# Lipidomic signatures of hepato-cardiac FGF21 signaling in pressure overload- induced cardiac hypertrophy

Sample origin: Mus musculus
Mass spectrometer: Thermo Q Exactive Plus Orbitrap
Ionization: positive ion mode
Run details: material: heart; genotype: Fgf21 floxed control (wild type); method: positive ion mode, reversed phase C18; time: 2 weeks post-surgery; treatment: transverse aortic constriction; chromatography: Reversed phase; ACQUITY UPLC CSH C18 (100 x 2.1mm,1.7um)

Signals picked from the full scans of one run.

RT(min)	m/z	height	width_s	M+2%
8.85	759.8969	3.1e5	15	-
8.85	886.6304	3.0e5	8	-
8.85	772.0714	2.6e5	9	-
8.85	1168.8308	1.9e5	11	-
8.85	344.2269	1.7e5	11	-
8.85	574.5558	1.2e5	12	-
8.85	689.4877	1.2e5	15	-
8.87	780.5867	1.1e6	14	-
8.87	862.6297	6.7e5	19	-
8.87	1490.1112	4.5e5	10	46
8.87	760.7994	2.4e5	9	-
8.89	798.5400	4.2e5	15	-
8.89	761.2655	3.4e5	13	-
8.89	760.3534	2.5e5	14	-
8.89	1089.7509	2.0e5	5	-
8.89	282.2783	1.2e5	13	-
8.92	783.6349	2.0e6	15	15
8.92	820.5842	1.7e6	14	-
8.92	538.5186	1.7e6	9	-
8.92	520.5079	1.2e6	9	-
8.92	819.6397	5.1e5	18	-
8.92	1487.1209	3.8e5	12	-
8.92	563.0557	2.1e5	17	-
8.92	225.1309	1.5e5	9	-
8.92	184.1805	1.5e5	25	-
8.92	210.1960	1.4e5	23	-
8.92	158.1536	1.3e5	6	-
8.92	214.2272	1.2e5	9	-
8.94	863.6350	4.2e5	20	-
8.94	354.2841	3.2e5	27	-
8.94	1492.0702	2.2e5	5	-
8.94	765.5768	1.7e5	7	-
8.94	152.1067	1.5e5	8	-
8.94	636.4709	1.1e5	8	-
8.96	756.5940	3.0e5	9	-
8.96	751.5630	2.4e5	9	-
8.96	196.3673	1.7e5	8	-
8.96	194.2011	1.4e5	7	-
8.98	820.6185	1.7e6	10	14
8.98	769.5918	4.1e5	13	-
8.98	196.2480	3.2e5	8	-
8.98	708.5117	2.3e5	5	-
8.98	194.0776	1.5e5	9	-
9.00	756.5550	3.7e5	26	-
9.00	279.1583	2.4e5	9	-
9.00	194.0798	2.1e5	8	-
9.00	196.3793	1.6e5	5	-
9.03	768.5523	1.9e6	13	-
9.03	733.5933	4.2e5	19	-
9.03	789.5639	3.8e5	19	-
9.06	651.5012	7.9e5	22	-
9.06	202.7745	7.4e5	12	-
9.06	202.7718	4.8e5	10	-
9.08	819.6045	1.3e6	13	-
9.08	778.5761	1.2e6	14	-
9.08	814.5324	9.1e5	29	-
9.08	732.5898	5.4e5	15	-
9.08	200.6250	3.6e5	8	-
9.08	200.6230	2.5e5	12	-
9.08	200.6205	2.2e5	10	-
9.11	652.5046	1.1e6	8	-
9.11	200.3746	1.1e6	13	-
9.11	868.6517	1.1e6	24	-
9.11	200.4977	7.0e5	13	-
9.11	200.3719	6.8e5	13	-
9.11	907.6886	5.8e5	8	-
9.11	200.5020	5.6e5	12	-
9.11	185.0763	5.3e5	32	-
9.11	811.3547	4.7e5	15	-
9.11	200.4994	4.3e5	12	-
9.12	879.6355	4.2e5	17	-
9.12	200.4952	3.8e5	16	-
9.12	893.6527	3.1e5	16	-
9.14	893.6721	2.1e6	13	25
9.14	651.5110	1.4e6	4	22
9.15	653.5409	1.1e6	13	-
9.15	198.2633	5.4e5	12	-
9.15	815.5361	5.1e5	28	-
9.15	791.8221	4.7e5	12	-
9.15	198.2608	3.2e5	13	-
9.17	579.5343	3.2e5	11	-
9.17	894.6546	2.6e5	19	-
9.17	865.6398	2.5e5	12	-
9.20	651.4873	4.4e5	12	-
9.23	809.6535	1.7e6	10	-
9.23	846.6338	6.3e5	11	-
9.23	677.5505	1.5e5	7	-
9.24	702.5433	1.4e6	9	-
9.24	799.6032	1.8e5	6	-
9.24	1484.0649	1.5e5	7	-
9.24	896.6755	1.5e5	9	-
9.24	816.5403	1.2e5	10	-
9.24	290.2681	1.1e5	11	-
9.26	790.5601	2.1e6	14	-
9.26	776.5598	1.7e6	12	-
9.26	738.5433	1.2e6	10	-
9.26	748.7270	4.0e5	7	-
9.26	749.5306	2.8e5	10	-
9.26	746.5695	2.7e5	14	-
9.26	747.7202	2.1e5	9	-
